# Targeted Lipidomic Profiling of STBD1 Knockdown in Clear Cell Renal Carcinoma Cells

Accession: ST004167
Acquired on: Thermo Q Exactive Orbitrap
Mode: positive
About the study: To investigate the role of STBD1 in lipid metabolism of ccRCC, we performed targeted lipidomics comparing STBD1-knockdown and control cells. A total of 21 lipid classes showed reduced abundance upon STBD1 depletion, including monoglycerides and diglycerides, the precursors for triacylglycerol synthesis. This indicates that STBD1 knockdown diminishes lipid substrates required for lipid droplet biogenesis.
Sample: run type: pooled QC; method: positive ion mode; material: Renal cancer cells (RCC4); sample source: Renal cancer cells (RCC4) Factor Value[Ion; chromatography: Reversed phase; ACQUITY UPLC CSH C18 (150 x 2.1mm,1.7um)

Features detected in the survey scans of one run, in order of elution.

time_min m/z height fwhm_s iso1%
14.55 646.650 2.0e5 8 44
14.57 579.619 2.6e5 5 -
14.57 239.225 6.1e4 122 -
14.57 369.352 5.5e4 11 -
14.57 685.551 4.6e4 135 -
14.57 671.464 3.9e4 10 -
14.60 1095.324 8.7e5 8 109
14.60 1039.271 7.0e5 6 70
14.60 1056.391 5.2e5 6 56
14.60 1069.314 5.0e5 6 81
14.60 1068.313 4.2e5 6 -
14.60 1037.271 3.1e5 6 91
14.60 1056.448 2.8e5 6 -
14.60 263.820 2.2e5 6 -
14.60 355.070 2.1e5 6 -
14.60 429.088 2.0e5 5 -
14.60 216.923 1.8e5 89 -
14.60 833.647 1.8e5 6 58
14.60 503.977 1.8e5 5 -
14.60 1056.146 1.7e5 6 -
14.60 263.570 1.6e5 6 -
14.60 445.120 1.6e5 5 -
14.60 828.693 1.6e5 6 60
14.60 503.108 1.6e5 6 -
14.60 1076.226 1.3e5 8 -
14.60 1051.337 1.3e5 6 -
14.60 278.893 1.1e5 46 -
14.60 556.443 9.0e4 28 -
14.60 264.198 7.2e4 8 -
14.60 686.439 6.2e4 72 -
14.60 249.185 5.9e4 13 -
14.60 439.382 5.9e4 10 -
14.60 963.711 4.8e4 20 -
14.60 381.297 4.4e4 16 -
14.60 285.242 4.3e4 19 -
14.60 225.185 3.8e4 11 -
14.63 1053.298 4.4e5 8 -
14.63 264.070 1.5e5 8 -
14.63 413.266 1.1e5 77 -
14.63 355.284 1.0e5 21 -
